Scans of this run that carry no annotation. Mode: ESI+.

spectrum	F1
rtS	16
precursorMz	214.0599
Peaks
175.037(4.4)
196.072(5.8)
197.021(5.4)
199.204(4.2)
214.060(100.0)
END

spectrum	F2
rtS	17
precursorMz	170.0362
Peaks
83.010(1.4)
96.068(1.1)
108.032(1.3)
114.053(2.5)
124.085(2.5)
125.070(7.4)
126.088(1.1)
134.062(1.4)
151.048(5.5)
151.981(1.2)
152.029(19.3)
152.068(1.2)
170.035(100.0)
END

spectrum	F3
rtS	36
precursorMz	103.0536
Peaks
77.036(10.6)
95.049(16.9)
103.052(100.0)
END

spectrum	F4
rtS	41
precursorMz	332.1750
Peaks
84.077(4.4)
120.082(37.8)
121.084(5.2)
131.083(5.2)
132.105(5.2)
149.060(4.4)
157.137(5.5)
159.111(5.1)
166.088(100.0)
173.091(5.7)
173.132(4.6)
185.127(4.4)
199.150(4.3)
201.063(6.1)
203.048(4.4)
203.136(4.3)
213.123(5.0)
216.096(5.3)
228.124(4.3)
265.251(4.4)
313.311(7.6)
332.179(10.2)
END

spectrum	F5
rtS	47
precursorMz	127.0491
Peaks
81.032(9.2)
84.045(12.1)
84.959(6.9)
85.959(7.5)
97.030(5.5)
108.989(8.3)
109.028(10.9)
110.021(4.9)
112.065(6.9)
127.046(100.0)
END

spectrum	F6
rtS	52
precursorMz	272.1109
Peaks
126.087(9.6)
129.056(9.9)
131.101(11.5)
133.102(10.6)
136.930(11.9)
138.048(22.8)
139.047(9.9)
155.083(30.8)
166.088(10.9)
173.093(15.4)
175.105(10.3)
178.068(10.6)
181.103(10.3)
184.072(10.3)
185.094(9.6)
215.139(12.8)
216.123(11.5)
227.141(9.6)
228.132(9.3)
254.089(11.9)
270.119(11.9)
272.111(100.0)
END

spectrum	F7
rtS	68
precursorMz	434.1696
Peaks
120.082(5.3)
130.091(5.1)
137.046(100.0)
138.048(9.1)
269.087(19.3)
432.238(4.3)
434.166(8.1)
END

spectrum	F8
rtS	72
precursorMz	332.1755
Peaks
86.094(4.3)
120.080(66.0)
147.078(6.0)
166.088(100.0)
167.087(5.2)
187.113(4.2)
END

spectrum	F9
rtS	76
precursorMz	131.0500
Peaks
84.958(27.0)
86.095(39.3)
90.052(4.8)
103.053(100.0)
105.044(6.0)
131.050(26.7)
END

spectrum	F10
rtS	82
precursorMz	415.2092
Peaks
110.076(4.3)
124.085(4.6)
126.056(12.8)
137.044(30.3)
138.052(7.2)
144.064(16.1)
150.054(4.8)
155.084(4.7)
159.110(4.5)
166.088(29.3)
186.077(28.1)
192.123(5.1)
202.137(6.4)
204.089(66.8)
205.091(9.3)
215.144(6.3)
219.113(5.0)
242.109(8.8)
250.128(100.0)
251.070(6.8)
251.132(6.7)
413.204(14.6)
END

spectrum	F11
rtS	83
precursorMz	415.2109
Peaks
120.081(28.2)
126.056(13.9)
137.047(26.2)
138.053(5.2)
141.066(4.7)
144.064(14.7)
157.064(4.5)
166.086(26.0)
167.091(15.4)
186.075(27.1)
187.110(15.1)
188.069(4.8)
203.103(5.5)
204.088(57.1)
215.151(5.3)
248.105(4.5)
250.130(100.0)
283.041(4.5)
339.223(5.1)
413.186(9.7)
413.223(5.7)
413.269(5.2)
END

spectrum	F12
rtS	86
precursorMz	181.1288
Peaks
84.077(16.5)
86.099(15.4)
97.066(11.8)
97.967(16.5)
98.973(16.9)
109.105(12.2)
113.964(37.8)
129.099(22.4)
130.089(14.2)
135.032(13.8)
135.073(18.5)
137.063(11.4)
141.957(58.6)
143.114(10.2)
147.115(34.3)
158.074(11.8)
159.099(13.0)
159.972(100.0)
160.103(13.4)
165.075(14.6)
172.115(17.7)
181.131(61.8)
END

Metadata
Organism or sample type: Mus musculus
Mass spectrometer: maXis
Genotype: Cd8a knockout
Health: NASH, obesity, CD8KO
Strain: C57Bl/6
Extract: ethanol-water (9:1)
Time: 6 months
Treatment: high-fat diet
Material: feces
Method: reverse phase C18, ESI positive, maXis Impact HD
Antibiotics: none
Title: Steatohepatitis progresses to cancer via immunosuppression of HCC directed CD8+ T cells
